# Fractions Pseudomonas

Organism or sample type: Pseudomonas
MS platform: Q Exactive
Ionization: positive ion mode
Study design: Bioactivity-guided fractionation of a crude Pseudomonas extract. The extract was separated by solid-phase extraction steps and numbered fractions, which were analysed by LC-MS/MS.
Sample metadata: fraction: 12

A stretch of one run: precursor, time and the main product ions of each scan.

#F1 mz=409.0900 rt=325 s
91.0541  4 | 131.0854  100 | 159.0803  34 | 409.0865  12

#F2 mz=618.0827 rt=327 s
128.9827  8 | 137.0054  25 | 190.0323  14 | 206.0269  48 | 208.0424  100 | 248.0199  6 | 366.0489  11 | 367.0567  59
395.0513  60 | 413.0617  23

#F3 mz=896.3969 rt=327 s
191.0525  4 | 298.0529  5 | 310.0888  100 | 327.0918  6 | 328.0996  33 | 422.1775  11 | 440.1882  80

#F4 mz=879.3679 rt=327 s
191.0517  7 | 298.0532  10 | 310.0888  100 | 327.0927  7 | 328.0994  28 | 422.1790  12 | 440.1879  47

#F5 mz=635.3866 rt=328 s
190.0317  30 | 248.2369  58 | 401.2615  100

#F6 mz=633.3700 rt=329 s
137.0054  8 | 190.0319  23 | 208.0425  26 | 263.2475  8 | 360.1027  4 | 373.2299  24 | 394.0666  10 | 399.2460  14
401.2604  6 | 426.3366  100 | 448.1589  9 | 615.3639  15 | 633.3712  46

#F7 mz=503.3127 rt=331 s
190.0326  4 | 250.0045  3 | 349.0750  3 | 389.2460  3 | 403.1303  3 | 420.2234  3 | 459.3212  9 | 462.1697  31
485.1521  3 | 485.2148  4 | 503.3120  100

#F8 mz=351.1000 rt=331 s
89.0614  16 | 90.0648  4 | 151.0964  16 | 152.0998  9 | 250.0055  27 | 263.0135  6 | 333.0914  94 | 351.1021  100

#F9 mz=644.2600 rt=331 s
190.0321  21 | 272.1764  11 | 424.1935  100

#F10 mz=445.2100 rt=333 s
95.0856  10 | 143.0857  5 | 178.0323  44 | 180.0271  6 | 190.0320  100 | 191.0358  6 | 205.0431  27 | 206.0263  7
208.1696  32 | 236.1637  24 | 240.1960  25 | 258.0936  10 | 293.0038  6 | 329.1323  38 | 395.1783  8 | 413.1881  55
427.0322  8 | 427.2083  7

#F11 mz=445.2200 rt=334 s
83.0854  5 | 111.8652  5 | 159.0804  22 | 178.0316  27 | 190.0317  29 | 208.0436  9 | 218.0219  6 | 268.1954  7
277.0280  9 | 286.9716  8 | 296.8586  5 | 394.0350  19 | 409.0596  100 | 445.2207  10

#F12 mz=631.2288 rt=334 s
137.0055  16 | 152.0162  13 | 178.0322  8 | 190.0321  37 | 201.0904  8 | 208.0420  12 | 273.1838  13 | 326.0834  9
377.0406  16 | 394.0672  7 | 396.1620  11 | 424.1935  51 | 436.1927  7 | 450.2108  7 | 462.2096  11 | 494.1808  15
613.2187  100 | 631.2288  69

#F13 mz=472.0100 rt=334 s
137.0054  8 | 190.0318  6 | 191.0399  5 | 208.0428  22 | 222.0041  100 | 251.0135  26 | 280.9695  18 | 472.0109  10

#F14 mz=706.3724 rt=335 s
137.0058  11 | 178.0316  16 | 190.0322  27 | 272.1765  7 | 424.1934  100 | 425.3410  29 | 465.3366  11 | 467.3512  14
516.2194  4 | 600.3488  4 | 602.3637  4 | 628.3460  13 | 642.3536  7 | 644.3755  59 | 660.3697  24 | 670.3596  32
688.3660  79

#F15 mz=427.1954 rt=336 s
120.0439  3 | 138.0537  1 | 139.0006  5 | 177.0726  8 | 190.0318  5 | 191.0347  5 | 192.0265  13 | 193.0309  10
201.0910  5 | 202.0944  6 | 272.1756  5 | 273.1795  11 | 274.1822  2 | 289.1979  5 | 366.0341  2 | 391.2074  3
395.0683  10 | 427.1949  100

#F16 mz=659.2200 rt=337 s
120.0445  8 | 137.0054  11 | 190.0319  87 | 191.0386  17 | 201.0906  7 | 273.1794  7 | 275.0297  16 | 307.0650  20
324.0695  13 | 424.1936  36 | 425.1967  70 | 469.1061  15 | 487.1164  17 | 497.0984  100 | 514.1011  8 | 515.1089  86
609.1843  8 | 627.1978  57

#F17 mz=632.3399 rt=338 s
120.0442  7 | 137.0054  13 | 173.0596  5 | 190.0319  17 | 201.0908  7 | 244.1454  6 | 260.1640  7 | 272.1765  9
277.1252  6 | 362.1746  5 | 396.1624  100 | 424.1935  81

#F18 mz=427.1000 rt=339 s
267.0071  11 | 354.0342  4 | 366.0325  16 | 380.0487  4 | 395.0714  100

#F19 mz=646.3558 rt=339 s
120.0443  9 | 137.0053  11 | 187.0751  11 | 190.0318  30 | 201.0906  10 | 258.1610  15 | 272.1765  10 | 274.1794  6
288.1950  4 | 291.1406  6 | 305.1562  4 | 376.1898  5 | 410.1780  100 | 424.1934  95

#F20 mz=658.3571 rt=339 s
120.0443  7 | 137.0055  8 | 190.0317  33 | 201.0910  15 | 272.1773  10 | 352.0999  16 | 422.1784  79 | 424.1933  100

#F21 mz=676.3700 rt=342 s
120.0443  5 | 137.0058  11 | 190.0320  28 | 201.0911  6 | 272.1102  6 | 272.1770  12 | 300.1045  5 | 310.0891  35
328.0998  27 | 422.1762  14 | 424.1935  100 | 440.1879  20 | 463.3189  13 | 501.1106  5 | 546.3030  5 | 640.3477  10
658.3550  16

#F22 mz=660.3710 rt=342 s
137.0054  5 | 190.0319  24 | 201.0906  8 | 272.1766  11 | 305.1566  4 | 424.1937  100 | 455.3509  5 | 632.3738  5
660.3728  6

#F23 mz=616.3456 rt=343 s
137.0054  5 | 170.1467  4 | 174.9188  5 | 187.0741  7 | 190.0325  8 | 230.2550  5 | 281.2460  10 | 287.8289  5
291.1405  5 | 395.2956  5 | 397.3097  39 | 410.1778  100 | 574.3320  36 | 616.3439  63

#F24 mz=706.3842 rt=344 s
120.0446  5 | 137.0059  7 | 178.0320  6 | 190.0318  24 | 240.8732  5 | 272.1764  16 | 314.1194  10 | 424.1935  89
425.3412  9 | 426.2080  19 | 446.1756  54 | 485.3659  7 | 517.1080  6 | 520.2870  7 | 629.2037  6 | 644.3740  17
670.3538  6 | 706.3750  100

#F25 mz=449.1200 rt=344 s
114.8551  5 | 143.0857  24 | 167.0855  38 | 181.1010  8 | 194.1131  5 | 236.9978  38 | 250.0036  5 | 251.0121  6
252.0010  7 | 265.0103  20 | 275.0126  31 | 288.0208  9 | 319.0403  6 | 337.0493  7 | 357.7303  6 | 392.6897  6
401.0563  7 | 417.0907  100

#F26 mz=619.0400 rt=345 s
190.0319  23 | 412.0056  5 | 424.0065  6 | 425.0150  5 | 426.0240  12 | 438.0202  21 | 440.0010  37 | 441.0092  70
455.9788  100 | 465.0334  6 | 499.0216  62 | 565.0557  4 | 601.0319  40 | 619.0420  55

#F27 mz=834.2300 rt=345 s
190.0318  8 | 191.0398  25 | 284.0372  9 | 308.0730  24 | 326.0852  18 | 346.0891  8 | 424.1920  7 | 469.0662  100
474.0667  6 | 483.0821  5 | 497.0973  9 | 498.1064  26 | 515.1092  37 | 516.1130  35 | 628.2049  23 | 634.6878  5

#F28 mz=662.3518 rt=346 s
137.0052  9 | 178.0321  7 | 190.0319  41 | 201.0906  15 | 272.1768  14 | 314.1202  82 | 410.1788  21 | 424.1935  100
425.1984  10 | 425.3359  7 | 464.1887  11 | 532.2488  7 | 550.2986  8 | 562.2848  12 | 602.3560  11 | 634.3541  11
644.3472  41 | 662.3511  56

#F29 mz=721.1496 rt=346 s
143.0854  20 | 227.1427  4 | 245.1535  5 | 285.9642  8 | 389.0063  5 | 412.9891  7 | 425.1979  5 | 430.9990  11
440.9838  10 | 458.9942  75 | 477.0048  100

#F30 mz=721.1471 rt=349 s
143.0855  23 | 209.1326  8 | 285.9633  8 | 389.0067  6 | 430.9984  22 | 440.9814  11 | 458.9941  89 | 460.9940  10
477.0050  100 | 479.0012  15
